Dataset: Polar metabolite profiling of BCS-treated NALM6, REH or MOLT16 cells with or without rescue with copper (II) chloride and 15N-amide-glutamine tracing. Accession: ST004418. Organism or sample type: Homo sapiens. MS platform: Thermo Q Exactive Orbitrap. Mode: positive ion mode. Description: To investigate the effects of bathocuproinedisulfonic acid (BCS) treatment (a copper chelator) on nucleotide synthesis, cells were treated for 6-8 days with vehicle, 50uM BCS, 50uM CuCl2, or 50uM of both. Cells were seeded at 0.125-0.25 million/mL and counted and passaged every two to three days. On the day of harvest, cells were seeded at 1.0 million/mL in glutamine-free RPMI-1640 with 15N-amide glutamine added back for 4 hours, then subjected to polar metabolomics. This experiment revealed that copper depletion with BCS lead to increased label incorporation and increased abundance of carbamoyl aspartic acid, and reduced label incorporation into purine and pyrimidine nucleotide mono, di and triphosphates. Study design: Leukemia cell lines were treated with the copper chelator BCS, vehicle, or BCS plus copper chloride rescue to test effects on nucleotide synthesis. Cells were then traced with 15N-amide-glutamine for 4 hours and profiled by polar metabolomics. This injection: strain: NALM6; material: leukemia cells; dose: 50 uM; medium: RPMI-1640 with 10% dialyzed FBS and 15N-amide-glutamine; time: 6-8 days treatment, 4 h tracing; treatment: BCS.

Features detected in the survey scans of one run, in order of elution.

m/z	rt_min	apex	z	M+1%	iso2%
112.087	5.14	7.5e5	-	-	-
97.076	5.14	7.5e5	-	-	-
73.076	5.14	7.1e5	-	-	-
222.097	5.14	6.5e5	-	-	-
98.071	5.14	5.6e5	-	-	-
110.071	5.14	3.0e5	-	-	-
127.087	5.14	2.9e5	-	-	-
85.076	5.14	2.8e5	-	-	-
131.082	5.14	2.4e5	-	-	-
165.077	5.14	1.7e5	-	-	-
99.055	5.14	1.2e5	-	-	-
187.080	5.14	1.1e5	-	-	-
279.092	5.14	1.1e5	-	-	-
109.076	5.14	7.0e4	-	-	-
135.102	5.14	6.1e4	-	-	-
350.155	5.14	5.9e4	-	-	-
83.060	5.16	7.0e5	-	-	-
122.071	5.16	4.3e5	-	-	-
202.108	5.16	2.0e5	-	-	-
414.978	5.16	1.1e5	-	-	-
90.547	5.16	9.9e4	-	-	-
681.477	5.16	7.1e4	-	-	-
168.085	5.16	6.3e4	-	-	-
145.097	5.18	1.5e5	-	-	-
103.039	5.18	7.5e4	-	-	-
194.118	5.18	6.6e4	-	-	-
100.076	5.18	6.4e4	-	-	-
137.082	5.23	8.2e5	-	-	-
222.097	5.23	7.7e5	-	-	-
155.082	5.23	7.5e5	-	-	-
136.087	5.23	7.2e5	-	-	-
140.082	5.23	6.9e5	-	-	-
151.098	5.23	5.6e5	-	-	-
163.098	5.23	4.6e5	-	-	-
154.098	5.23	4.6e5	-	-	-
309.064	5.23	4.3e5	-	-	-
179.093	5.23	4.2e5	-	-	-
123.067	5.23	3.9e5	-	-	-
125.082	5.23	3.6e5	-	-	-
137.071	5.23	3.3e5	-	-	-
152.082	5.23	2.9e5	-	-	-
149.082	5.23	2.9e5	-	-	-
138.066	5.23	2.8e5	-	-	-
126.066	5.23	2.7e5	-	-	-
150.103	5.23	2.7e5	-	-	-
165.114	5.23	2.6e5	-	-	-
148.087	5.23	2.6e5	-	-	-
138.103	5.23	2.5e5	-	-	-
167.093	5.23	2.5e5	-	-	-
155.093	5.23	2.5e5	-	-	-
139.087	5.23	2.4e5	-	-	-
477.950	5.23	2.4e5	-	-	-
193.109	5.23	2.4e5	-	-	-
169.108	5.23	2.1e5	-	-	-
139.098	5.23	2.1e5	-	-	-
164.093	5.23	2.1e5	-	-	-
178.098	5.23	2.0e5	-	-	-
170.093	5.23	1.8e5	-	-	-
134.071	5.23	1.7e5	-	-	-
206.103	5.23	1.7e5	-	-	-
209.103	5.23	1.6e5	-	-	-
187.098	5.23	1.6e5	-	-	-
869.937	5.23	1.3e5	-	-	-
195.088	5.23	1.2e5	-	-	-
142.061	5.23	1.1e5	-	-	-
395.992	5.23	9.4e4	-	-	-
233.113	5.23	9.3e4	-	-	-
227.103	5.23	8.8e4	-	-	-
120.056	5.23	8.0e4	-	-	-
203.055	5.23	7.4e4	-	-	-
150.055	5.23	7.2e4	-	-	-
225.087	5.23	6.8e4	-	-	-
354.335	5.23	6.2e4	-	-	-
403.117	5.23	5.9e4	-	-	-
449.968	5.26	7.6e4	-	-	-
198.149	5.26	7.4e4	-	-	-
166.050	5.26	7.3e4	-	-	-
281.033	5.26	6.7e4	-	-	-
157.134	5.26	6.1e4	-	-	-
129.066	5.28	8.5e5	1	9	-
219.174	5.28	7.3e4	-	-	-
237.196	5.30	6.0e4	-	-	-
132.106	5.35	8.4e4	-	-	-
435.938	5.35	7.2e4	-	-	-
245.076	5.35	6.4e4	-	-	-
149.064	5.38	2.3e5	-	-	-
132.097	5.38	9.7e4	-	-	-
536.166	5.38	7.1e4	-	-	-
560.044	5.40	7.9e4	-	-	-
123.081	5.40	6.4e4	-	-	-
528.075	5.43	4.1e5	-	-	-
810.005	5.43	2.4e5	-	-	-
814.969	5.43	1.9e5	-	-	-
210.124	5.43	6.5e4	-	-	-
288.195	5.43	6.2e4	-	-	-
103.955	5.43	5.9e4	-	-	-
247.092	5.45	2.0e5	-	-	-
188.056	5.45	1.8e5	-	-	-
535.092	5.45	1.6e5	-	-	-
91.107	5.45	7.2e4	-	-	-
